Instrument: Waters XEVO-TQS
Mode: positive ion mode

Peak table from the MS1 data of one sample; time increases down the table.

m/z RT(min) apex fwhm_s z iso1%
178.129 2.47 1.7e6 12 - -
182.996 2.47 1.7e6 13 - -
115.818 2.47 1.6e6 6 - -
257.086 2.47 1.5e6 6 - -
115.882 2.47 1.2e6 7 - -
155.011 2.49 2.8e6 153 - -
158.918 2.49 2.5e6 28 - -
90.905 2.49 2.0e6 16 - -
235.635 2.49 2.0e6 8 - -
103.650 2.49 1.8e6 26 - -
123.183 2.49 1.3e6 8 - -
84.117 2.51 2.7e6 42 - -
219.434 2.51 2.6e6 16 - -
132.917 2.51 2.0e6 49 - -
197.213 2.51 1.9e6 39 - -
196.700 2.51 1.8e6 20 - -
140.922 2.51 1.6e6 6 - -
111.399 2.51 1.4e6 7 - -
73.998 2.51 1.2e6 6 - -
58.499 2.52 2.5e6 31 - -
133.301 2.52 2.0e6 4 - -
82.964 2.52 2.0e6 13 - -
175.568 2.52 2.0e6 11 - -
71.756 2.52 1.6e6 20 - -
129.779 2.52 1.6e6 6 - -
120.173 2.52 1.5e6 5 - -
100.704 2.54 2.4e6 14 - -
143.996 2.54 1.6e6 8 - -
121.070 2.54 1.5e6 9 - -
153.282 2.56 3.3e6 16 - -
98.398 2.56 2.2e6 37 - -
137.080 2.56 2.0e6 23 - -
91.033 2.56 1.8e6 10 - -
149.055 2.56 1.5e6 7 - -
105.059 2.56 1.2e6 6 - -
88.215 2.57 2.0e6 11 - -
172.942 2.57 1.2e6 9 - -
72.268 2.59 1.6e6 13 - -
158.854 2.59 1.6e6 8 - -
97.758 2.59 1.4e6 4 - -
100.128 2.59 1.4e6 14 - -
257.086 2.61 2.6e6 12 - -
155.267 2.61 2.1e6 25 - -
71.692 2.61 1.9e6 22 - -
158.533 2.61 1.9e6 16 - -
130.292 2.61 1.7e6 9 - -
167.179 2.61 1.4e6 12 - -
71.948 2.62 2.4e6 7 - -
159.046 2.62 2.3e6 70 - -
133.173 2.62 2.0e6 9 - -
91.161 2.62 1.9e6 13 - -
119.468 2.62 1.7e6 5 - -
162.952 2.62 1.6e6 9 - -
121.005 2.62 1.5e6 8 - -
200.094 2.62 1.3e6 9 - -
154.819 2.64 3.4e6 15 - -
218.793 2.64 3.4e6 23 - -
97.886 2.64 1.6e6 13 - -
148.991 2.66 2.9e6 34 - -
71.884 2.66 2.7e6 9 - -
73.869 2.66 1.9e6 21 - -
80.978 2.66 1.8e6 8 - -
141.178 2.66 1.4e6 14 - -
90.713 2.66 1.2e6 8 - -
142.331 2.67 2.1e6 15 - -
80.850 2.67 1.8e6 9 - -
160.775 2.67 1.6e6 18 - -
199.326 2.67 1.5e6 7 - -
174.031 2.67 1.5e6 16 - -
196.508 2.67 1.3e6 10 - -
152.898 2.69 3.3e6 23 - -
110.823 2.69 2.7e6 16 - -
117.419 2.69 2.5e6 35 - -
149.248 2.69 2.3e6 26 - -
137.272 2.69 1.9e6 9 - -
83.092 2.69 1.8e6 11 - -
137.144 2.69 1.5e6 8 - -
97.053 2.69 1.5e6 15 - -
182.868 2.69 1.4e6 14 - -
176.656 2.69 1.4e6 16 - -
153.218 2.71 2.9e6 69 - -
149.120 2.71 2.5e6 82 - -
140.858 2.71 2.2e6 12 - -
129.971 2.71 1.8e6 8 - -
87.959 2.71 1.6e6 13 - -
86.230 2.71 1.0e6 7 - -
181.011 2.72 5.0e6 61 - -
152.770 2.72 2.9e6 84 - -
179.218 2.72 2.3e6 9 - -
198.942 2.72 1.9e6 6 - -
174.223 2.72 1.6e6 16 - -
176.208 2.72 1.6e6 10 - -
98.014 2.72 1.6e6 8 - -
158.469 2.72 1.5e6 7 - -
181.203 2.74 5.4e6 16 - -
99.359 2.74 5.1e6 41 - -
198.878 2.74 2.3e6 33 - -
199.134 2.74 1.9e6 54 - -
160.967 2.74 1.9e6 23 - -
105.187 2.74 1.7e6 14 - -
98.078 2.74 1.6e6 23 - -
85.782 2.74 1.5e6 10 - -
181.139 2.76 4.4e6 118 - -
180.883 2.76 4.4e6 39 - -
154.947 2.76 2.7e6 85 - -
83.732 2.76 2.3e6 34 - -
159.302 2.76 2.1e6 18 - -
236.019 2.76 2.0e6 12 - -
111.207 2.76 2.0e6 42 - -
99.999 2.76 1.5e6 8 - -
178.770 2.76 1.5e6 8 - -
96.861 2.76 1.2e6 17 - -
180.755 2.77 4.9e6 85 - -
140.410 2.77 4.0e6 25 - -
133.301 2.77 2.1e6 31 - -
219.434 2.77 2.0e6 13 - -
159.238 2.77 1.9e6 13 - -
158.726 2.77 1.9e6 12 - -
110.759 2.77 1.7e6 35 - -
139.193 2.77 1.6e6 5 - -
161.031 2.77 1.6e6 16 - -
97.758 2.77 1.5e6 6 - -
74.190 2.77 1.4e6 7 - -
219.369 2.79 2.4e6 34 - -
84.053 2.79 2.3e6 47 - -
256.702 2.79 2.0e6 9 - -
133.750 2.79 1.8e6 7 - -
56.449 2.79 1.7e6 22 - -
109.030 2.79 1.5e6 10 - -
133.365 2.79 1.5e6 9 - -
90.777 2.79 1.5e6 9 - -
173.903 2.79 1.2e6 16 - -
196.700 2.81 2.2e6 60 - -
113.961 2.81 1.7e6 16 - -
158.854 2.81 1.6e6 9 - -
124.336 2.81 1.6e6 9 - -
73.998 2.81 1.5e6 10 - -
109.094 2.81 1.5e6 9 - -
177.745 2.81 1.3e6 14 - -
121.262 2.81 1.3e6 8 - -
135.159 2.81 1.1e6 7 - -
157.509 2.81 1.0e6 6 - -
160.903 2.82 1.9e6 19 - -
257.150 2.82 1.7e6 9 - -
140.474 2.82 1.7e6 11 - -
177.681 2.82 1.4e6 9 - -
116.587 2.84 5.3e6 36 - -
129.907 2.84 2.2e6 29 - -
178.898 2.84 2.0e6 13 - -
104.418 2.84 1.8e6 13 - -
148.607 2.84 1.6e6 10 - -
236.403 2.84 1.5e6 15 - -
71.564 2.84 1.4e6 19 - -
100.832 2.86 2.2e6 9 - -
121.005 2.86 2.1e6 20 - -
133.237 2.86 2.0e6 68 - -
84.309 2.86 1.8e6 6 - -
130.227 2.86 1.6e6 8 - -
73.741 2.86 1.6e6 30 - -
136.696 2.86 1.6e6 10 - -
130.292 2.86 1.5e6 7 - -
116.458 2.87 2.5e6 98 - -
87.959 2.87 1.9e6 17 - -
161.287 2.87 1.7e6 9 - -
199.006 2.87 1.6e6 9 - -
111.399 2.87 1.6e6 6 - -
116.394 2.87 1.5e6 8 - -
175.568 2.87 1.4e6 6 - -
91.033 2.87 1.4e6 9 - -
196.060 2.87 1.4e6 11 - -
141.243 2.87 1.4e6 5 - -
104.354 2.89 2.6e6 41 - -
256.958 2.89 2.2e6 8 - -
177.489 2.89 2.2e6 14 - -
115.818 2.89 2.2e6 15 - -
94.684 2.89 2.1e6 11 - -
55.745 2.89 2.1e6 33 - -
158.597 2.89 1.5e6 10 - -
134.902 2.89 1.5e6 12 - -
123.695 2.89 1.3e6 6 - -
56.961 2.91 4.2e6 91 - -
174.287 2.91 1.7e6 11 - -
161.223 2.91 1.7e6 18 - -
87.831 2.91 1.3e6 8 - -
55.809 2.92 2.3e6 38 - -
176.080 2.92 1.9e6 13 - -
72.076 2.92 1.8e6 17 - -
112.040 2.92 1.4e6 10 - -
139.449 2.94 4.3e6 21 - -
256.894 2.94 1.7e6 7 - -
55.616 2.94 1.6e6 17 - -
123.951 2.94 1.5e6 11 - -
97.822 2.94 1.5e6 11 - -
135.095 2.94 1.4e6 9 - -
82.836 2.94 1.3e6 9 - -
218.729 2.96 2.8e6 18 - -
143.036 2.96 1.9e6 13 - -
56.705 2.97 3.8e6 43 - -
57.218 2.97 3.7e6 55 - -
98.398 2.97 3.1e6 11 - -
111.079 2.97 2.3e6 54 - -
130.099 2.99 2.4e6 70 - -
115.882 2.99 1.7e6 8 - -
97.630 2.99 1.5e6 8 - -
83.220 2.99 1.4e6 6 - -
158.982 2.99 1.2e6 8 - -
236.083 3.01 2.2e6 8 - -
136.888 3.01 2.0e6 51 - -
110.695 3.01 1.9e6 13 - -
136.696 3.01 1.8e6 17 - -
73.805 3.01 1.7e6 15 - -
90.905 3.01 1.6e6 18 - -
109.158 3.01 1.6e6 11 - -
60.804 3.01 1.3e6 14 - -
129.843 3.01 1.2e6 7 - -
56.833 3.02 4.1e6 96 - -
98.206 3.02 2.1e6 16 - -
135.159 3.02 1.8e6 21 - -
103.714 3.02 1.4e6 10 - -
140.922 3.02 1.3e6 18 - -
90.713 3.02 1.3e6 5 - -
152.834 3.04 3.2e6 12 - -
148.735 3.04 2.7e6 37 - -
134.967 3.04 2.6e6 11 - -
148.671 3.04 2.5e6 37 - -
199.070 3.04 2.4e6 6 - -
148.543 3.04 2.2e6 25 - -
130.163 3.04 1.9e6 23 - -
97.950 3.04 1.7e6 19 - -
135.991 3.04 1.6e6 7 - -
90.777 3.04 1.5e6 12 - -
194.139 3.04 1.2e6 13 - -
56.769 3.06 4.2e6 65 - -
149.184 3.06 3.3e6 30 - -
60.420 3.06 3.0e6 19 - -
142.331 3.06 2.6e6 15 - -
159.174 3.06 2.4e6 13 - -
149.055 3.06 2.4e6 47 - -
58.370 3.06 2.3e6 8 - -
218.665 3.06 2.3e6 30 - -
83.860 3.06 2.2e6 47 - -
91.226 3.06 2.0e6 20 - -
198.878 3.06 2.0e6 25 - -
196.060 3.06 1.9e6 9 - -
194.075 3.06 1.9e6 8 - -
159.110 3.06 1.9e6 23 - -
137.208 3.06 1.7e6 13 - -
198.942 3.06 1.7e6 16 - -
103.650 3.06 1.6e6 16 - -
154.499 3.06 1.4e6 12 - -
171.213 3.06 1.3e6 8 - -
152.642 3.07 2.5e6 85 - -
103.778 3.07 2.3e6 38 - -
104.162 3.07 2.1e6 37 - -
83.092 3.07 2.0e6 21 - -
71.884 3.07 1.9e6 38 - -
129.651 3.07 1.8e6 10 - -
174.031 3.07 1.7e6 7 - -
124.144 3.07 1.5e6 6 - -
119.917 3.07 1.3e6 5 - -
117.419 3.09 2.5e6 12 - -
160.711 3.09 2.2e6 14 - -
161.159 3.09 2.1e6 40 - -
236.275 3.09 2.0e6 27 - -
99.871 3.09 1.9e6 7 - -
196.444 3.09 1.5e6 16 - -
58.499 3.11 2.3e6 49 - -
71.756 3.11 2.2e6 22 - -
177.553 3.11 2.0e6 18 - -
132.725 3.11 2.0e6 29 - -
124.208 3.11 1.9e6 5 - -
137.080 3.11 1.7e6 14 - -
137.272 3.11 1.6e6 19 - -
173.711 3.11 1.5e6 12 - -
100.768 3.11 1.3e6 10 - -
155.331 3.12 2.1e6 11 - -
109.030 3.12 2.1e6 7 - -
219.434 3.12 2.0e6 22 - -
139.065 3.12 1.9e6 12 - -
116.202 3.12 1.9e6 24 - -
134.774 3.12 1.8e6 9 - -
134.646 3.12 1.7e6 8 - -
140.858 3.12 1.7e6 5 - -
135.095 3.12 1.6e6 19 - -
82.836 3.12 1.6e6 8 - -
74.254 3.14 2.3e6 20 - -
158.854 3.14 2.2e6 12 - -
158.469 3.14 2.0e6 21 - -
119.468 3.14 2.0e6 14 - -
235.891 3.14 1.7e6 18 - -
74.126 3.14 1.6e6 5 - -
175.824 3.14 1.6e6 9 - -
279.562 3.14 1.5e6 10 - -
174.223 3.14 1.3e6 7 - -
100.896 3.14 1.2e6 7 - -
56.257 3.16 2.2e6 102 - -
129.971 3.16 2.0e6 25 - -
152.578 3.16 1.8e6 15 - -
154.755 3.17 3.0e6 74 - -
155.267 3.17 2.1e6 19 - -
73.741 3.17 2.0e6 14 - -
160.967 3.17 1.8e6 26 - -
174.159 3.17 1.7e6 7 - -
178.898 3.17 1.5e6 12 - -
140.346 3.19 5.5e6 125 - -
104.226 3.19 2.6e6 29 - -
115.946 3.19 2.4e6 24 - -
72.332 3.19 2.2e6 8 - -
236.339 3.19 2.1e6 15 - -
124.144 3.19 1.4e6 9 - -
82.900 3.19 1.4e6 7 - -
83.028 3.19 1.2e6 14 - -
57.282 3.21 2.7e6 17 - -
95.388 3.21 2.3e6 19 - -
199.198 3.21 2.2e6 26 - -
56.449 3.21 2.1e6 14 - -
74.062 3.21 1.9e6 19 - -
140.474 3.21 1.8e6 20 - -
123.951 3.21 1.8e6 7 - -
161.095 3.21 1.7e6 19 - -
134.710 3.21 1.6e6 24 - -
158.982 3.21 1.5e6 7 - -
179.282 3.21 1.5e6 9 - -
97.822 3.21 1.4e6 11 - -
236.019 3.22 2.1e6 7 - -
158.918 3.22 2.0e6 30 - -
88.215 3.22 1.8e6 19 - -
88.151 3.22 1.7e6 18 - -
114.089 3.22 1.6e6 8 - -
88.279 3.22 1.5e6 6 - -
257.022 3.22 1.3e6 5 - -
105.059 3.22 1.2e6 10 - -
57.090 3.24 4.4e6 75 - -
84.245 3.24 2.4e6 18 - -
111.207 3.24 2.4e6 15 - -
137.016 3.24 2.0e6 12 - -
136.952 3.24 2.0e6 47 - -
159.110 3.24 1.9e6 10 - -
87.831 3.24 1.8e6 9 - -
98.078 3.24 1.8e6 21 - -
199.006 3.24 1.6e6 10 - -
178.065 3.24 1.6e6 9 - -
236.467 3.24 1.5e6 11 - -
194.075 3.24 1.4e6 8 - -
159.238 3.26 2.2e6 23 - -
83.989 3.26 2.0e6 12 - -
165.258 3.26 2.0e6 10 - -
132.661 3.26 1.6e6 7 - -
91.290 3.26 1.3e6 13 - -
218.921 3.28 3.1e6 16 - -
161.031 3.28 2.3e6 31 - -
142.203 3.28 2.0e6 11 - -
137.208 3.28 2.0e6 15 - -
129.715 3.28 1.8e6 23 - -
109.158 3.28 1.3e6 7 - -
56.897 3.29 4.6e6 43 - -
171.149 3.29 2.7e6 15 - -
196.636 3.29 2.6e6 111 - -
103.714 3.29 2.5e6 10 - -
130.292 3.29 2.1e6 16 - -
110.631 3.29 2.1e6 8 - -
174.095 3.29 1.8e6 10 - -
158.726 3.29 1.8e6 4 - -
129.779 3.29 1.7e6 12 - -
115.626 3.29 1.4e6 12 - -
55.937 3.31 3.7e6 22 - -
135.031 3.31 2.8e6 10 - -
153.987 3.31 1.7e6 6 - -
91.161 3.31 1.6e6 10 - -
73.998 3.31 1.6e6 19 - -
160.839 3.31 1.6e6 6 - -
87.703 3.31 1.4e6 8 - -
87.639 3.31 1.4e6 9 - -
176.656 3.33 2.2e6 37 - -
98.270 3.33 2.0e6 17 - -
129.843 3.33 1.6e6 16 - -
84.693 3.33 1.6e6 9 - -
60.868 3.33 1.6e6 5 - -
136.055 3.33 1.4e6 9 - -
81.042 3.33 1.2e6 9 - -
196.893 3.34 3.6e6 39 - -
158.982 3.34 3.3e6 5 - -
154.627 3.34 2.5e6 101 - -
218.665 3.34 2.5e6 24 - -
83.796 3.34 2.4e6 17 - -
104.162 3.34 1.8e6 12 - -
74.190 3.34 1.7e6 17 - -
98.142 3.34 1.6e6 8 - -
195.996 3.34 1.6e6 20 - -
159.302 3.34 1.5e6 20 - -
175.632 3.34 1.5e6 11 - -
149.376 3.34 1.4e6 14 - -
121.070 3.34 1.1e6 7 - -
80.914 3.36 2.6e6 16 - -
159.174 3.36 2.3e6 11 - -
130.356 3.36 2.0e6 30 - -
132.789 3.36 1.8e6 50 - -
101.088 3.36 1.8e6 9 - -
196.508 3.36 1.8e6 45 - -
199.262 3.36 1.7e6 9 - -
